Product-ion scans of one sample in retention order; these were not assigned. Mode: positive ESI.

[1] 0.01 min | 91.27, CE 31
73.12; 999
73.90; 24

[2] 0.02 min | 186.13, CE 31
77.07; 60
95.12; 92
104.14; 86
110.11; 219
111.16; 33
120.14; 119
123.14; 126
125.17; 27
138.13; 36
139.18; 87
140.16; 29
142.41; 36
143.02; 162
149.19; 32
150.35; 22
151.10; 79
153.00; 21
157.15; 103
158.16; 30
167.12; 402
168.25; 195
169.06; 569
170.09; 999

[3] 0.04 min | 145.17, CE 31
85.16; 999
86.15; 63
98.16; 35
99.11; 131
102.00; 42
103.14; 60
126.25; 45
127.09; 802

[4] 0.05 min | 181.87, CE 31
105.16; 25
133.16; 573
134.13; 999
135.12; 441
136.21; 56
139.29; 21
149.10; 34
153.08; 34
154.10; 40
162.10; 43
163.31; 162
164.01; 297
165.05; 33

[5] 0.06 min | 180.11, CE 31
105.21; 35
119.07; 20
121.19; 25
122.97; 27
132.11; 45
133.09; 614
134.14; 782
135.18; 198
137.20; 39
138.26; 42
145.09; 31
147.06; 21
149.07; 29
150.09; 23
151.10; 148
152.04; 102
161.13; 172
162.02; 481
163.13; 999
165.10; 26

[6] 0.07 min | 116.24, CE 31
70.11; 999
71.14; 25
74.21; 23
84.13; 67
88.15; 51
98.06; 81
99.15; 24

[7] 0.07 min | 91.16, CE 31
73.09; 999

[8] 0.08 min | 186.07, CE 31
77.13; 71
95.05; 109
97.08; 30
100.19; 23
104.05; 115
110.06; 364
111.19; 47
120.01; 129
123.19; 120
125.07; 29
126.11; 27
129.13; 22
138.17; 45
139.14; 157
140.18; 48
141.11; 23
142.15; 24
142.98; 158
149.16; 54
150.30; 33
151.21; 67
153.08; 46
157.11; 133
158.18; 49
167.11; 604
168.18; 263
169.09; 574
170.11; 999

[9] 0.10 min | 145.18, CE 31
85.13; 999
86.14; 66
98.13; 29
99.10; 141
102.02; 48
103.19; 61
127.06; 859

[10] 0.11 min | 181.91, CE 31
105.16; 23
133.16; 437
134.15; 999
135.11; 418
136.14; 66
153.17; 32
154.14; 28
161.06; 20
162.00; 50
163.19; 183
163.97; 346
165.03; 30

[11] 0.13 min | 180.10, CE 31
105.10; 37
121.21; 25
123.13; 31
132.26; 52
133.15; 457
134.14; 606
135.13; 193
137.09; 27
138.14; 33
145.07; 24
146.96; 37
148.16; 20
150.99; 129
152.12; 114
153.07; 24
161.17; 171
161.99; 383
163.07; 999
164.98; 21

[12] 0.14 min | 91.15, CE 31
73.16; 999

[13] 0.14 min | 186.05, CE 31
75.17; 26
77.09; 74
95.09; 104
97.17; 22
104.05; 86
110.17; 288
111.18; 37
119.98; 124
123.19; 98
125.09; 30
138.15; 36
139.09; 114
140.10; 40
141.04; 25
142.87; 184
149.22; 44
151.13; 52
153.09; 42
157.12; 140
158.10; 42
167.07; 529
168.21; 245
169.09; 523
170.09; 999

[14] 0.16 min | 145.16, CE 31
85.13; 999
86.12; 79
98.21; 36
99.10; 127
102.07; 49
103.18; 68
126.24; 54
127.10; 816

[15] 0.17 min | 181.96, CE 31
105.11; 33
123.15; 21
133.15; 477
134.16; 999
135.15; 423
136.14; 63
153.22; 24
154.15; 29
160.95; 27
161.97; 31
163.33; 144
164.05; 288
165.03; 38

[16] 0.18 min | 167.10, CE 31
81.18; 40
93.15; 37
95.22; 54
97.18; 29
100.11; 23
105.09; 110
107.01; 145
108.58; 26
109.21; 67
110.37; 26
111.18; 86
120.10; 999
121.09; 752
122.05; 56
123.07; 214
124.02; 60
125.15; 148
130.11; 35
131.14; 66
134.97; 91
136.17; 38
137.24; 31
138.18; 201
139.10; 467
140.09; 45
148.03; 173
149.09; 916
150.17; 236

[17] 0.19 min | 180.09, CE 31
105.11; 62
120.22; 25
121.03; 26
123.21; 32
132.26; 95
133.14; 595
134.14; 748
135.21; 205
136.14; 20
137.19; 26
138.22; 51
145.09; 35
147.00; 42
148.07; 40
150.03; 21
151.00; 157
152.06; 143
161.15; 189
162.09; 513
163.08; 999
165.18; 30

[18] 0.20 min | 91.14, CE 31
73.15; 999

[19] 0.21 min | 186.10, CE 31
77.14; 58
95.13; 73
97.21; 22
100.18; 25
104.17; 106
110.11; 277
111.21; 36
120.11; 99
123.18; 100
125.16; 25
138.20; 34
139.11; 113
140.17; 44
142.47; 25
143.08; 156
149.18; 39
151.09; 73
153.13; 35
157.14; 129
158.18; 39
167.08; 514
168.29; 255
169.08; 408
170.02; 999

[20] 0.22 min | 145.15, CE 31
85.13; 999
86.20; 64
98.20; 34
99.10; 108
102.10; 48
103.20; 67
126.02; 33
127.06; 878

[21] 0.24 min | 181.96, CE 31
105.13; 44
123.14; 27
133.16; 498
134.12; 999
135.12; 390
136.19; 61
140.12; 20
153.13; 31
154.16; 37
162.02; 32
163.30; 171
164.01; 292
165.08; 29

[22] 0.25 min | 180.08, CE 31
105.18; 75
121.18; 31
123.04; 39
132.22; 72
133.13; 583
134.16; 674
135.20; 175
136.34; 28
137.20; 49
138.17; 22
145.09; 46
147.03; 36
148.02; 31
149.14; 24
150.10; 22
151.05; 133
152.05; 129
153.06; 23
161.04; 184
162.00; 496
163.07; 999
165.10; 26

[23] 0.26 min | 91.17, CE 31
73.08; 999

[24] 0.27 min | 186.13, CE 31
77.15; 62
95.01; 102
100.16; 24
104.13; 101
110.08; 241
111.21; 37
120.04; 125
123.23; 90
138.12; 28
139.18; 108
140.16; 39
142.92; 188
149.06; 31
151.16; 61
157.17; 102
158.13; 31
167.07; 432
168.24; 226
169.11; 533
169.99; 999

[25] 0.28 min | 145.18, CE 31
85.12; 999
86.11; 65
98.13; 31
99.08; 138
101.98; 44
103.13; 62
127.01; 825

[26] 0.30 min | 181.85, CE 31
123.11; 24
133.17; 490
134.13; 999
135.14; 405
136.20; 64
139.17; 21
140.24; 23
149.07; 27
153.10; 36
154.11; 47
162.12; 35
163.27; 210
164.04; 283
165.02; 34

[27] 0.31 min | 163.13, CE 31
89.14; 258
101.10; 74
105.15; 48
107.07; 999
116.18; 24
117.09; 121
118.09; 51
119.09; 61
121.15; 40
127.03; 22
131.02; 32
131.96; 196
134.00; 122
135.04; 61
136.02; 27
144.10; 53
145.10; 215
145.98; 250
147.14; 64
149.01; 35

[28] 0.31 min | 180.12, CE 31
105.11; 42
119.16; 23
123.20; 41
132.22; 61
133.15; 507
134.11; 703
135.16; 189
137.17; 30
138.17; 37
145.06; 40
151.03; 113
152.11; 103
153.09; 26
161.19; 125
162.09; 447
163.07; 999
165.22; 20

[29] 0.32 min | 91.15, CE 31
73.08; 999
90.95; 24

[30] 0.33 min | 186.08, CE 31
77.03; 63
95.13; 108
104.15; 90
110.13; 202
111.18; 28
120.02; 123
123.22; 89
125.11; 21
138.16; 29
139.14; 96
140.14; 32
142.44; 25
143.08; 142
149.23; 37
150.51; 24
151.18; 49
153.16; 21
157.16; 100
158.21; 26
167.07; 443
168.24; 201
169.04; 421
170.10; 999

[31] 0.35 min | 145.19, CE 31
85.11; 999
86.10; 56
98.25; 26
99.10; 101
102.00; 43
103.22; 61
126.02; 30
127.04; 769

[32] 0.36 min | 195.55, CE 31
89.15; 123
95.24; 22
97.16; 122
107.31; 25
111.14; 27
114.16; 24
121.16; 60
123.19; 29
124.25; 48
125.13; 32
133.13; 192
133.89; 43
135.15; 104
136.15; 65
137.11; 152
138.30; 32
139.03; 79
149.12; 271
150.10; 175
151.08; 193
152.06; 175
153.09; 112
154.19; 136
159.15; 56
161.10; 28
162.92; 510
163.99; 923
165.00; 60
167.02; 474
168.07; 144
170.07; 48
177.05; 999
178.10; 751
179.05; 181
180.21; 249
181.08; 58

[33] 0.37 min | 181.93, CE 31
105.03; 42
123.08; 33
133.10; 489
134.12; 999
135.11; 416
136.08; 42
138.18; 22
140.11; 21
149.06; 35
153.10; 27
154.15; 35
162.03; 38
163.18; 170
164.02; 269
165.06; 49

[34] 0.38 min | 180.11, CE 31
105.06; 47
121.23; 25
123.13; 21
132.19; 76
133.12; 444
134.10; 618
135.11; 213
138.21; 32
145.11; 25
147.01; 35
148.01; 38
148.97; 25
151.00; 128
152.15; 107
153.09; 27
161.06; 92
162.06; 353
163.06; 999

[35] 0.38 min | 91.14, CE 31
73.09; 999

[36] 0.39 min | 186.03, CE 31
75.19; 23
77.15; 69
95.16; 122
97.18; 22
100.10; 27
104.14; 107
107.11; 23
110.10; 363
111.10; 47
120.06; 140
123.14; 132
125.16; 28
126.08; 30
138.18; 52
139.15; 140
140.16; 57
141.16; 38
142.89; 225
144.05; 20
149.11; 57
150.24; 25
151.11; 70
153.04; 27
157.25; 148
158.21; 54
167.08; 686
168.30; 279
169.15; 541
170.11; 999

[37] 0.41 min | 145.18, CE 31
85.13; 999
86.11; 65
98.23; 25
99.18; 92
102.07; 28
103.11; 59
126.02; 28
127.06; 742

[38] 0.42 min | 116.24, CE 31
70.08; 999
71.22; 22
84.09; 66
88.20; 49
98.09; 90
99.12; 27

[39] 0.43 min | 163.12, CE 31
89.07; 282
101.05; 67
105.13; 59
107.08; 999
116.15; 27
117.09; 133
118.01; 136
119.05; 43
121.12; 57
127.13; 21
130.11; 34
131.03; 56
131.95; 579
134.00; 392
135.05; 61
144.08; 36
145.06; 219
146.08; 138
147.14; 60
148.99; 26
149.92; 36

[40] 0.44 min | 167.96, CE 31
81.19; 48
93.07; 26
97.15; 37
105.13; 104
107.22; 130
108.18; 43
109.08; 65
110.17; 25
111.19; 56
120.53; 51
121.22; 334
122.15; 150
123.14; 225
124.11; 44
125.13; 140
126.18; 31
131.18; 29
132.98; 25
135.05; 198
136.07; 22
139.01; 363
140.12; 231
140.96; 45
149.03; 601
150.02; 999
151.16; 443

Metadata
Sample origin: Rattus norvegicus
Mass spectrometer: Thermo Q Exactive Orbitrap
Study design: Study of cerebral metabolite pools in rat brain after acute cocaine injection and after withdrawal following repeated cocaine, compared with controls.
Method: positive mode, reversed phase C18-PFP
Material: brain tissue
This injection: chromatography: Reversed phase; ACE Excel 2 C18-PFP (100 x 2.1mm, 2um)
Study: Cocaine administration and withdrawal
